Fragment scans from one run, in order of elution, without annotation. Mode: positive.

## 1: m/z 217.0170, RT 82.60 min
#mz	Relative
59.067	6.1
111.027	8.3
115.062	6.5
154.995	30.2
157.023	100.0
157.980	6.9
173.050	46.9
175.056	15.5
198.091	8.3
199.039	43.7

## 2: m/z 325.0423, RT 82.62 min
#mz	Relative
222.994	3.5
223.978	7.4
224.979	33.7
266.006	41.5
266.989	100.0

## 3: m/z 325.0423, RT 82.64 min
#mz	Relative
251.165	5.9
265.146	10.5
266.089	100.0
267.145	25.7
268.146	12.0
279.345	4.7
284.167	5.1
307.324	37.7
308.251	43.2
309.171	15.1

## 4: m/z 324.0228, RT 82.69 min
#mz	Relative
178.925	21.8
263.261	25.1
264.047	71.5
265.017	66.4
266.101	26.6
282.160	18.4
288.283	16.2
305.295	69.4
306.241	100.0
307.278	50.7

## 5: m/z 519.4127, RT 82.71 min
#mz	Relative
253.164	8.1
431.435	7.3
434.067	7.7
435.089	15.0
459.227	41.3
460.314	10.7
461.239	20.9
475.549	10.0
501.424	100.0
502.385	21.6

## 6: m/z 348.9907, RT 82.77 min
#mz	Relative
261.145	8.8
267.020	14.9
289.144	24.5
291.072	26.3
303.221	11.5
307.049	14.4
330.264	10.4
331.234	100.0
332.185	11.2
340.342	14.2

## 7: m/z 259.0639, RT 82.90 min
#mz	Relative
156.968	40.2
173.809	10.6
177.039	7.6
198.203	15.2
199.215	21.0
216.223	12.7
217.034	100.0
240.288	10.6
241.240	69.7
242.184	19.2

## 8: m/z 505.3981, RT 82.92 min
#mz	Relative
417.264	11.5
421.134	15.5
423.051	13.8
445.239	44.4
446.244	12.0
447.282	22.3
469.505	13.4
487.453	100.0
488.428	25.6
496.755	41.3

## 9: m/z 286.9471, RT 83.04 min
#mz	Relative
104.917	100.0
204.997	13.7
227.045	12.0
228.865	24.6
243.098	7.5
244.000	9.1
245.066	12.0
268.152	6.7
269.138	31.4
270.183	7.5

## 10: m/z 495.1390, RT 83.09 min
#mz	Relative
259.064	100.0
327.077	12.3
383.140	42.0
439.202	66.7

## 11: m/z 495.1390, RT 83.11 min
#mz	Relative
259.039	100.0
383.125	5.4
410.181	3.0
413.266	9.4
435.309	16.0
437.282	4.7
439.232	99.7
476.490	9.3
477.476	20.9
478.436	4.7

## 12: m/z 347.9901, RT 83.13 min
#mz	Relative
178.030	15.6
263.072	22.1
288.235	40.1
289.109	16.9
290.142	26.7
306.852	21.7
313.263	25.1
329.345	31.0
330.334	100.0
331.201	42.1

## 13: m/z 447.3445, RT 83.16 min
#mz	Relative
85.046	26.8
99.030	21.4
141.013	86.3
149.013	8.3
289.084	100.0
307.180	38.4
429.366	6.8

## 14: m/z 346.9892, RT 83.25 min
#mz	Relative
104.992	100.0
121.102	19.1
123.080	23.2
183.028	18.3
186.995	17.1
207.964	21.4
239.187	19.4
286.979	51.2
289.068	18.5
329.239	18.3

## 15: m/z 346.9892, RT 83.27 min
#mz	Relative
187.029	12.5
259.224	13.8
265.104	22.4
275.246	12.1
287.143	30.0
289.251	23.3
303.282	9.7
305.156	10.2
329.289	100.0
330.269	23.2

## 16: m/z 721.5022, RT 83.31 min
#mz	Relative
589.702	23.2
633.340	23.0
636.450	45.9
637.203	28.5
661.562	90.6
662.499	38.4
663.531	39.1
702.795	47.6
703.683	100.0
704.783	62.9

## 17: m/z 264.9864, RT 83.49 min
#mz	Relative
221.992	7.8
222.976	100.0
223.978	15.9
247.242	9.3
264.987	77.3

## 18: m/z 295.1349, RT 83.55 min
#mz	Relative
178.972	12.8
207.128	13.3
221.104	9.9
235.031	29.8
237.133	38.8
249.147	10.4
251.175	9.7
253.102	13.0
277.145	100.0
278.051	17.7

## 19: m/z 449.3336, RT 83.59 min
#mz	Relative
109.101	45.5
115.064	45.0
138.000	61.8
149.024	59.6
179.026	100.0
224.978	63.5
266.984	76.3
267.098	47.1
285.077	47.0
431.314	54.9

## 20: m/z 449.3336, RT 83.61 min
#mz	Relative
141.063	22.6
142.083	14.3
290.182	24.7
291.192	21.9
367.113	11.5
389.202	55.1
391.201	29.9
413.327	13.3
431.382	100.0
432.367	23.8

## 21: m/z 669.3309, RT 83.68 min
#mz	Relative
283.256	57.9
295.287	30.8
311.334	70.6
312.349	20.9
587.301	27.3
609.377	50.5
610.968	100.0
650.654	22.7
651.493	74.3
652.403	49.9

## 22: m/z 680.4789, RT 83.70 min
#mz	Relative
595.199	32.8
596.147	15.7
599.211	17.1
620.578	19.1
621.250	18.4
622.453	23.1
623.378	20.0
624.432	39.4
662.648	100.0
663.615	39.9

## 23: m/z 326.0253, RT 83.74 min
#mz	Relative
98.984	14.0
163.034	3.6
223.995	27.7
224.979	58.9
233.036	4.4
249.974	14.1
266.005	14.1
266.986	100.0
267.011	21.9
267.993	8.6

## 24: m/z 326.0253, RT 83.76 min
#mz	Relative
133.027	6.7
197.152	9.8
245.069	7.4
250.968	39.1
253.166	8.4
267.000	100.0
285.199	7.6
308.366	8.9
309.207	28.1
310.189	6.5

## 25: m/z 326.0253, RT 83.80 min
#mz	Relative
265.183	15.8
266.024	100.0
267.031	32.9
268.103	12.5
283.275	5.6
284.252	8.3
290.354	6.1
307.317	33.0
308.255	41.0
309.287	15.5

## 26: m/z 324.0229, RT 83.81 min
#mz	Relative
222.976	40.9
239.000	5.3
264.003	41.5
264.987	100.0

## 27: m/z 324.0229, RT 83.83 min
#mz	Relative
239.182	17.5
263.265	13.5
264.073	73.8
265.106	35.1
266.214	13.9
267.159	16.1
282.244	19.0
305.311	65.1
306.231	100.0
307.126	22.7

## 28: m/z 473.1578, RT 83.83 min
#mz	Relative
103.074	6.7
104.992	12.0
116.968	7.9
167.156	4.8
168.144	3.9
195.036	75.0
237.083	50.5
320.963	4.7
361.155	29.7
417.218	100.0

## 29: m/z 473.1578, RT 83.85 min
#mz	Relative
195.092	7.9
237.049	100.0
389.161	6.0
391.081	8.5
413.280	12.2
415.246	12.0
417.263	75.2
454.533	8.5
455.389	35.7
456.304	8.1

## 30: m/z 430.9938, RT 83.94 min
#mz	Relative
98.984	100.0
104.992	70.3
186.994	5.5
208.953	50.8
210.949	25.8
311.294	51.4
312.298	8.8
320.918	10.2
343.016	10.7
361.026	6.6

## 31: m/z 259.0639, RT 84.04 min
#mz	Relative
156.992	46.2
177.014	10.7
199.215	28.3
200.111	13.5
201.132	12.1
216.127	8.3
217.076	100.0
240.189	25.3
241.194	44.4
242.193	18.3

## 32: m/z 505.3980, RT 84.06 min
#mz	Relative
421.045	8.1
422.985	16.7
445.203	39.6
446.276	8.9
447.159	19.6
469.459	9.6
486.523	8.4
487.430	100.0
488.434	31.4
496.811	27.2

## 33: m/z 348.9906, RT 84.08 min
#mz	Relative
104.992	98.8
109.101	46.1
121.101	48.8
123.079	35.5
123.116	49.0
142.940	41.1
184.984	100.0
224.978	41.9
291.154	48.3
331.182	36.4

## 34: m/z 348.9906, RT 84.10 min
#mz	Relative
195.083	15.7
233.173	13.8
266.985	20.8
289.201	35.3
291.192	29.6
303.040	12.5
305.201	19.9
307.173	15.6
313.338	21.8
331.366	100.0

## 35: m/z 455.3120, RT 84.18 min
#mz	Relative
315.189	31.3
325.049	22.7
329.214	27.2
371.180	23.4
372.962	57.2
381.261	24.5
395.325	63.8
397.307	29.9
437.313	100.0
438.167	26.6

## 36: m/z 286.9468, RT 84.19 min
#mz	Relative
104.992	100.0
177.067	9.9
204.956	3.3

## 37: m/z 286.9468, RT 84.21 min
#mz	Relative
104.910	100.0
177.120	7.8
204.852	17.2
212.928	6.9
227.115	12.8
229.038	23.0
245.154	11.0
268.158	18.2
269.196	40.6
270.226	7.6

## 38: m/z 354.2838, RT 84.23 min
#mz	Relative
102.988	100.0
175.002	53.3
294.199	8.7
295.137	3.8
296.113	5.8
297.157	3.0
336.284	24.0
337.247	28.1

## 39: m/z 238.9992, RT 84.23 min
#mz	Relative
116.968	68.4
117.971	30.3
138.000	16.4
162.000	7.9
179.027	12.0
180.995	8.4
195.036	45.4
196.039	100.0
197.041	15.0
239.000	11.2

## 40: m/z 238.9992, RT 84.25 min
#mz	Relative
178.004	4.2
179.002	49.9
182.157	7.1
193.129	3.2
195.012	52.1
196.019	100.0
197.009	29.1
221.159	23.3
222.109	6.7

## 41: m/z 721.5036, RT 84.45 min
#mz	Relative
184.030	26.5
636.406	24.9
639.231	26.6
640.098	20.5
661.487	65.4
663.373	33.2
664.497	17.4
702.721	23.3
703.666	100.0
704.523	23.4

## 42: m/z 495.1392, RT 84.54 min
#mz	Relative
259.064	100.0
383.140	10.1
439.202	37.8

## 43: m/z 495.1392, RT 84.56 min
#mz	Relative
259.025	100.0
410.158	3.6
413.216	8.9
435.381	8.1
437.270	4.7
439.182	79.0
476.315	6.5
477.435	23.2

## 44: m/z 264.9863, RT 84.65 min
#mz	Relative
97.101	3.2
109.101	3.2
221.992	6.7
222.976	100.0
223.978	17.8
247.242	5.8
264.987	44.4

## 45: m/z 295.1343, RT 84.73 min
#mz	Relative
179.037	19.3
207.046	8.1
221.175	12.3
235.185	24.0
237.099	34.8
249.240	9.8
259.042	12.0
276.323	8.2
277.172	100.0
278.223	13.6

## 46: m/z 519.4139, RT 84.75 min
#mz	Relative
389.132	8.7
435.071	9.9
437.146	16.5
445.355	12.1
459.318	50.0
460.288	12.4
461.323	32.7
474.957	9.5
501.419	100.0
502.342	24.3

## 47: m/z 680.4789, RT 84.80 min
#mz	Relative
595.479	23.5
598.098	14.4
619.914	12.8
620.693	22.5
621.472	10.4
622.416	31.9
623.604	17.4
624.475	16.8
662.531	100.0
663.577	47.5

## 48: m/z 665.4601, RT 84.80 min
#mz	Relative
352.391	14.2
440.207	15.4
441.209	12.3
495.266	13.4
496.268	68.9
497.271	100.0
552.331	27.5
553.334	60.7
609.396	11.1
646.721	7.7

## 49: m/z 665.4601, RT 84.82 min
#mz	Relative
552.427	7.9
553.488	11.7
583.318	3.2
605.402	6.8
607.150	7.7
608.470	26.5
609.488	100.0
647.010	5.7
647.645	16.7
648.509	3.9

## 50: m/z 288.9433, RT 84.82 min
#mz	Relative
104.992	100.0
106.086	43.7
172.971	14.9
174.914	8.8
227.201	21.1

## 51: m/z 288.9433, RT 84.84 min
#mz	Relative
88.104	34.3
104.916	100.0
106.023	96.8
227.126	49.0
228.085	17.8
229.105	42.3
231.046	23.6
247.129	23.2
271.197	80.2
272.190	18.6

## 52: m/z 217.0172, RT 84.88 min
#mz	Relative
115.065	7.6
121.104	4.4
155.013	40.3
157.048	100.0
157.960	6.3
173.065	41.3
175.049	12.9
198.115	4.6
199.048	61.8
200.228	6.4

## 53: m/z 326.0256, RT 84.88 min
#mz	Relative
98.984	15.5
174.992	3.3
223.994	24.7
224.979	56.2
233.035	5.3
249.974	13.5
266.005	13.5
266.986	100.0
267.011	20.2
267.992	7.5

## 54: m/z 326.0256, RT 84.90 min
#mz	Relative
174.959	5.5
197.171	8.3
244.991	8.6
251.022	31.5
253.175	6.2
266.971	100.0
268.149	5.8
291.280	5.7
308.342	8.2
309.317	32.1

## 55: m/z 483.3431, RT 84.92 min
#mz	Relative
301.303	19.5
329.192	43.7
343.317	32.3
401.115	29.2
409.287	24.4
423.267	52.1
425.313	31.8
465.453	100.0
466.382	37.5
474.920	39.3

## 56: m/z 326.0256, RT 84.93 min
#mz	Relative
222.994	3.7
223.978	7.1
224.979	34.6
266.006	40.2
266.989	100.0

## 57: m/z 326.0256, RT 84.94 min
#mz	Relative
193.111	4.2
238.149	4.4
265.197	11.4
266.003	100.0
267.020	31.3
268.090	8.2
284.236	8.1
307.277	25.9
308.259	44.2
309.199	14.8

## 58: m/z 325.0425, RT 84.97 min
#mz	Relative
193.095	14.7
265.068	100.0
265.988	23.8
267.058	23.2
279.170	11.7
283.113	12.4
289.198	12.7
306.251	17.4
307.230	92.5
308.244	12.3

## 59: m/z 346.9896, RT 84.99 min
#mz	Relative
203.057	17.4
231.117	16.1
264.924	22.6
286.979	39.4
289.092	17.6
301.179	20.8
303.140	19.5
305.066	14.5
329.140	100.0
330.345	14.5

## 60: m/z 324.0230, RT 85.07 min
#mz	Relative
238.990	20.2
263.282	34.2
264.016	67.6
265.071	47.3
266.083	17.3
278.192	12.9
282.191	13.9
305.223	68.1
306.165	100.0
307.244	30.0

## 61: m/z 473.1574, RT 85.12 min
#mz	Relative
103.075	7.5
104.992	12.9
107.966	5.6
116.968	7.4
195.036	76.8
197.078	5.5
237.082	50.6
296.941	7.5
361.156	30.7
417.219	100.0

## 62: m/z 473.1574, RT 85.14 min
#mz	Relative
194.969	10.3
237.021	100.0
391.072	9.5
413.168	17.4
414.399	5.4
415.255	11.5
417.211	81.8
454.325	10.3
455.371	30.2
456.357	9.9

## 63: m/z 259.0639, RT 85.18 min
#mz	Relative
156.895	41.3
177.031	14.0
199.082	22.2
201.056	10.1
215.083	24.5
216.185	11.0
217.009	100.0
240.245	18.7
241.164	51.1
242.099	24.7

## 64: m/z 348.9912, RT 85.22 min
#mz	Relative
247.153	12.1
261.151	21.5
267.000	29.6
289.155	25.4
291.148	28.9
303.289	12.5
305.191	11.2
330.313	25.9
331.285	100.0
332.196	12.1

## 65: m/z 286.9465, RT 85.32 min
#mz	Relative
104.946	100.0
176.959	7.7
205.086	14.3
227.027	12.3
229.044	17.6
244.079	5.9
245.092	8.9
268.196	8.3
269.124	32.7
270.155	6.3

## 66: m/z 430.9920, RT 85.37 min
#mz	Relative
311.318	100.0
312.320	23.4
318.820	65.7
320.974	98.8
343.078	22.5
348.942	43.9
371.224	33.1
373.191	25.0
412.301	19.0
413.288	76.3

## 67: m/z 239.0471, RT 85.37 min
#mz	Relative
116.968	92.5
117.971	40.1
138.000	57.7
162.000	28.1
179.027	50.0
180.995	36.7
182.154	15.9
195.036	42.5
196.039	100.0
197.040	61.4

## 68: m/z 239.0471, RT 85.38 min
#mz	Relative
178.125	5.2
178.970	100.0
181.026	6.5
182.161	11.3
193.165	5.3
194.985	35.2
196.005	82.0
196.972	43.8
221.106	42.3
222.165	7.4

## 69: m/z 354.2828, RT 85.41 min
#mz	Relative
103.025	100.0
175.053	63.7
267.132	3.3
294.339	3.6
295.120	3.4
296.219	3.3
336.271	25.7
337.267	26.1

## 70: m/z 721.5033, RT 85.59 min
#mz	Relative
183.997	15.8
637.147	19.3
639.951	14.0
660.408	13.3
661.480	44.0
663.302	25.8
685.900	13.2
702.699	17.2
703.651	100.0
704.715	21.9

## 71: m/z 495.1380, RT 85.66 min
#mz	Relative
259.064	100.0
327.077	10.6
383.140	37.3
439.202	58.5

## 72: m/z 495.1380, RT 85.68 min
#mz	Relative
258.994	100.0
383.116	5.3
410.127	3.6
413.196	8.2
435.307	11.1
436.436	3.4
437.244	3.5
439.172	86.4
476.451	8.9
477.382	22.9

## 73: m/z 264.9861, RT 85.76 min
#mz	Relative
97.101	3.1
221.992	7.4
222.976	100.0
223.978	16.0
247.242	9.0
264.986	80.9

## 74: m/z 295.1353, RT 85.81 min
#mz	Relative
138.001	51.2
149.134	28.8
178.973	40.8
179.027	100.0
207.099	49.4
213.010	26.9
235.128	48.8
237.108	33.1
277.140	33.8
277.206	57.3

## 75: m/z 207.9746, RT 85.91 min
#mz	Relative
107.994	15.4
123.068	15.3
125.094	47.1
137.151	21.4
148.119	25.1
163.094	30.1
166.168	84.5
167.032	18.6
190.163	100.0
191.130	77.9

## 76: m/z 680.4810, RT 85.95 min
#mz	Relative
592.518	14.1
595.295	22.5
598.211	14.8
620.222	56.3
621.460	13.2
622.527	28.6
623.365	14.0
624.524	18.5
662.555	100.0
663.576	61.6

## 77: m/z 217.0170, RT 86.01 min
#mz	Relative
59.030	5.2
111.024	7.7
135.129	5.1
154.975	37.2
156.152	5.6
157.046	100.0
157.951	7.1
173.084	53.9
175.018	17.6
199.051	60.5

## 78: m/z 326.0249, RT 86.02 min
#mz	Relative
98.984	14.2
174.991	3.7
223.994	26.9
224.979	54.2
233.036	4.9
249.974	13.2
266.005	11.7
266.986	100.0
267.010	20.3
267.993	7.4

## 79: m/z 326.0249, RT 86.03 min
#mz	Relative
136.984	5.2
197.045	7.3
245.048	14.1
250.948	33.9
253.157	6.0
266.915	100.0
285.137	8.6
291.164	5.1
308.264	5.8
309.228	28.3

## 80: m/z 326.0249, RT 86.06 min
#mz	Relative
123.069	6.8
241.142	7.6
265.145	13.9
265.991	100.0
267.037	25.7
268.167	7.1
284.242	7.5
307.286	27.5
308.202	46.3
309.230	14.1

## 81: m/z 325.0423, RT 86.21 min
#mz	Relative
193.125	14.3
237.098	13.5
243.035	10.0
264.149	9.7
265.041	96.5
265.994	24.7
267.126	24.4
306.273	29.2
307.248	100.0
308.215	8.5

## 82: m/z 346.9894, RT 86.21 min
#mz	Relative
99.907	14.3
104.992	100.0
178.217	14.7
236.803	15.9
285.178	19.6
286.980	64.8
287.190	13.9
299.857	15.8
303.229	15.0
341.232	15.4

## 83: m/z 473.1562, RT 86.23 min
#mz	Relative
103.075	9.1
104.992	11.2
116.968	21.3
181.083	6.6
195.036	100.0
237.083	23.0
296.942	12.3
305.096	12.7
361.156	67.6
417.218	71.5

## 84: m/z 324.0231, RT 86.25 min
#mz	Relative
222.976	24.6
239.000	5.6
264.003	43.0
264.987	100.0

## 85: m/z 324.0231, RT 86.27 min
#mz	Relative
179.103	24.7
239.074	23.3
263.243	25.9
264.036	85.4
265.044	70.7
266.096	23.3
282.227	19.8
305.326	55.8
306.232	100.0
307.342	19.3

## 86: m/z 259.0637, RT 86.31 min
#mz	Relative
156.887	41.4
175.127	11.9
177.021	20.0
199.139	30.3
201.140	13.9
215.118	13.9
217.011	100.0
240.195	9.8
241.100	53.6
242.091	18.4

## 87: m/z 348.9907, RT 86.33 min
#mz	Relative
104.992	100.0
123.080	31.2
131.844	20.1
184.887	24.8
184.985	91.5
222.972	26.1
288.981	72.0
330.209	28.8
331.249	36.0
339.733	22.4

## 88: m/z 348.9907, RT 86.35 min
#mz	Relative
179.046	11.3
187.030	13.0
195.171	10.8
261.133	15.5
266.966	27.4
289.063	22.7
291.228	24.3
307.200	7.1
330.346	10.8
331.303	100.0

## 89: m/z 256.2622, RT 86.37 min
#mz	Relative
138.017	9.4
196.105	36.1
197.082	11.9
199.040	9.6
210.150	10.3
214.060	20.4
220.223	11.8
221.149	22.5
238.095	100.0
239.121	78.0

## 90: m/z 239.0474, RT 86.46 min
#mz	Relative
116.968	40.0
117.971	17.0
138.000	24.7
162.000	11.3
179.027	40.6
180.995	18.6
182.154	6.5
195.036	46.9
196.039	100.0
197.040	40.0

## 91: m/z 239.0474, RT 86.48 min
#mz	Relative
133.051	7.3
178.968	100.0
181.059	5.5
182.080	11.8
194.984	37.0
195.965	75.5
196.951	56.5
220.191	4.1
221.145	42.4
222.090	9.4

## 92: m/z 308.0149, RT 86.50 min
#mz	Relative
178.045	13.4
248.142	38.9
249.260	17.9
250.133	13.6
251.205	18.1
267.112	35.9
273.246	20.5
289.222	48.7
290.229	100.0
291.300	36.9

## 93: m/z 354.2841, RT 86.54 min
#mz	Relative
102.992	100.0
175.063	49.6
294.121	8.2
295.150	3.2
296.255	4.3
336.232	18.9
337.223	31.3

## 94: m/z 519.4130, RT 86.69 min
#mz	Relative
431.347	14.1
434.206	17.4
435.293	11.7
437.218	26.7
445.314	12.1
459.204	44.3
461.364	31.8
475.436	11.4
501.547	100.0
502.430	19.1

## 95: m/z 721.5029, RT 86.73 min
#mz	Relative
636.097	31.4
637.118	30.8
639.361	22.0
660.736	24.5
661.461	91.0
663.355	28.2
685.657	23.2
702.678	37.7
703.576	100.0
704.667	41.0

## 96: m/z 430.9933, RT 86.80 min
#mz	Relative
98.984	100.0
104.992	37.0
208.953	17.8
210.949	10.3
311.294	68.1
312.297	16.2
316.919	3.1
343.015	6.0

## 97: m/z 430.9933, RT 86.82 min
#mz	Relative
237.042	25.4
311.323	80.2
312.361	22.3
318.987	39.1
320.944	100.0
343.157	23.0
349.127	37.9
371.149	27.0
373.191	25.2
413.336	51.6

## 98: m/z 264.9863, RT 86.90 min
#mz	Relative
97.101	3.2
221.993	7.9
222.976	100.0
223.978	17.2
247.242	7.6
264.987	77.5

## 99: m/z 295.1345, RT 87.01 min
#mz	Relative
149.086	6.6
178.959	12.4
207.081	16.3
221.081	6.7
235.138	23.9
237.045	33.6
249.162	6.8
259.173	6.3
277.148	100.0
278.165	20.4

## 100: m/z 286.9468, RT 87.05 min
#mz	Relative
105.000	100.0
177.059	9.7
205.042	28.3
227.066	14.6
229.020	22.2
241.218	8.0
245.085	7.9
268.156	12.2
269.235	37.6
270.127	12.7

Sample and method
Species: Homo sapiens
Acquired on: LTQ Orbitrap Velos
Study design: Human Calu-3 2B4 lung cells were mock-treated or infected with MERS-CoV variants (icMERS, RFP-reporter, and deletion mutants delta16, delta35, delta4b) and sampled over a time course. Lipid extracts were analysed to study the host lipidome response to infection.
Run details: treatment: MERS-CoV expressing RFP infection; material: Calu-3 2B4 cells; method: lipidomics, positive mode; time: 7 hours
Study: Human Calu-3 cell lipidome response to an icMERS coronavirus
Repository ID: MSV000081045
